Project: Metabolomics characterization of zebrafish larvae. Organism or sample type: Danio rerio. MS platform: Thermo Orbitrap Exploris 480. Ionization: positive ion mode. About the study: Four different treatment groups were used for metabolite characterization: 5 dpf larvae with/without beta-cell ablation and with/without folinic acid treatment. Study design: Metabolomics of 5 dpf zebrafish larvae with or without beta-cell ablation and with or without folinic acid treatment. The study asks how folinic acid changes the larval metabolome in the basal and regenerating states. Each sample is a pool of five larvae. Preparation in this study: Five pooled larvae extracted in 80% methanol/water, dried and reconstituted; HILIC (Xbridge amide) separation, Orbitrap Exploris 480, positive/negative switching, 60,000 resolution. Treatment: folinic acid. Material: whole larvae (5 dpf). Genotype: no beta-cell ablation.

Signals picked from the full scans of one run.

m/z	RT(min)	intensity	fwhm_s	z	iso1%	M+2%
104.107	10.62	2.3e5	16	-	-	-
116.071	10.62	2.2e5	18	1	6	-
161.128	10.62	2.0e5	23	1	9	-
89.107	10.63	5.9e5	4	-	-	-
133.097	10.63	5.7e5	14	1	5	-
154.124	10.63	4.5e5	10	-	-	-
130.086	10.63	4.4e5	11	1	7	-
137.103	10.63	4.3e5	10	-	-	-
274.013	10.63	2.3e5	24	-	-	-
102.091	10.63	1.9e5	16	-	-	-
90.095	10.63	1.6e5	15	-	-	-
399.145	10.63	1.5e5	16	-	-	-
279.686	10.63	9.3e4	7	2	48	-
111.055	10.63	8.8e4	105	-	-	-
154.130	10.63	7.9e4	10	-	-	-
190.144	10.63	7.8e4	50	-	-	-
114.066	10.64	5.0e5	5	-	-	-
108.105	10.64	1.4e5	11	-	-	-
94.111	10.64	1.1e5	58	-	-	-
199.091	10.64	8.1e4	9	-	-	-
81.045	10.65	5.2e5	5	-	-	-
200.185	10.65	8.4e4	26	-	-	-
186.058	10.66	9.6e4	41	-	-	-
89.107	10.67	5.6e5	3	1	6	-
508.003	10.67	1.8e5	49	-	-	-
272.018	10.70	6.3e5	27	1	9	-
204.134	10.70	2.0e5	52	-	-	-
175.144	10.70	8.9e4	16	-	-	-
76.088	10.72	9.4e4	13	-	-	-
325.161	10.73	8.5e4	9	1	16	-
82.053	10.75	1.4e5	15	-	-	-
89.107	10.76	5.8e5	7	-	-	-
114.066	10.77	4.7e5	8	-	-	-
130.098	10.77	4.0e5	16	-	-	-
127.098	10.77	1.0e5	13	-	-	-
189.135	10.78	6.4e5	11	1	8	-
182.173	10.78	3.1e5	39	-	-	-
184.124	10.78	2.1e5	8	-	-	-
199.200	10.78	2.0e5	40	-	-	-
197.101	10.78	1.2e5	14	-	-	-
176.116	10.78	1.1e5	9	-	-	-
255.098	10.78	8.6e4	145	-	-	-
80.037	10.79	9.9e4	103	-	-	-
74.096	10.80	2.5e5	63	-	-	-
72.081	10.82	6.9e5	21	1	5	-
132.102	10.82	1.0e5	205	-	-	-
76.088	10.82	8.6e4	56	-	-	-
90.091	10.83	1.1e5	201	-	-	-
198.190	10.84	3.1e5	40	-	-	-
114.066	10.85	4.8e5	4	-	-	-
74.096	10.85	2.5e5	3	-	-	-
82.053	10.88	1.5e5	7	-	-	-
74.096	10.90	2.6e5	6	-	-	-
104.992	10.95	1.6e5	4	-	-	-
82.053	10.96	1.4e5	4	-	-	-
74.096	11.03	2.6e5	4	-	-	-
82.053	11.04	1.6e5	9	-	-	-
72.081	11.05	6.1e5	10	-	-	-
146.980	11.07	9.9e4	106	-	-	-
72.081	11.13	5.8e5	4	-	-	-
194.118	11.14	2.7e5	145	-	-	-
100.112	11.15	2.0e5	115	-	-	-
97.040	11.15	1.1e5	147	-	-	-
81.045	11.16	6.7e5	75	-	-	-
104.992	11.19	1.5e5	4	-	-	-
136.062	11.20	2.7e5	112	-	-	-
252.109	11.20	1.2e5	101	-	-	-
104.992	11.23	1.9e5	3	-	-	-
169.170	11.23	1.4e5	18	-	-	-
144.982	11.25	1.9e5	105	-	-	-
98.071	11.26	6.6e5	3	-	-	-
114.066	11.26	5.1e5	25	-	-	-
85.076	11.26	3.2e5	3	-	-	-
98.071	11.31	4.6e5	3	-	-	-
104.107	11.31	1.5e5	76	-	-	-
155.154	11.32	1.2e5	146	-	-	-
98.071	11.44	4.3e5	3	-	-	-
85.076	11.44	2.1e5	3	-	-	-
82.053	11.44	1.6e5	69	-	-	-
98.071	11.51	6.8e5	3	-	-	-
124.087	11.51	8.4e4	5	-	-	-
85.076	11.55	2.3e5	5	-	-	-
152.118	11.65	2.5e5	17	-	-	-
98.071	11.80	7.3e5	3	1	5	-
85.076	11.80	2.0e5	6	-	-	-
124.087	11.80	1.1e5	3	-	-	-
114.066	11.86	4.6e5	12	-	-	-
85.076	11.86	2.8e5	5	-	-	-
103.087	11.86	7.8e4	4	-	-	-
124.087	11.89	1.1e5	5	-	-	-
85.076	11.96	2.4e5	4	-	-	-
98.071	11.97	7.0e5	4	-	-	-
114.066	11.97	4.6e5	62	-	-	-
124.087	11.97	1.0e5	4	-	-	-
87.092	11.97	9.7e4	4	-	-	-
101.071	11.97	7.8e4	4	-	-	-
246.206	11.99	6.1e5	104	1	14	-
178.123	12.09	1.1e5	86	-	-	-
264.217	12.11	1.1e5	109	-	-	-
140.002	12.12	4.9e5	94	-	-	-
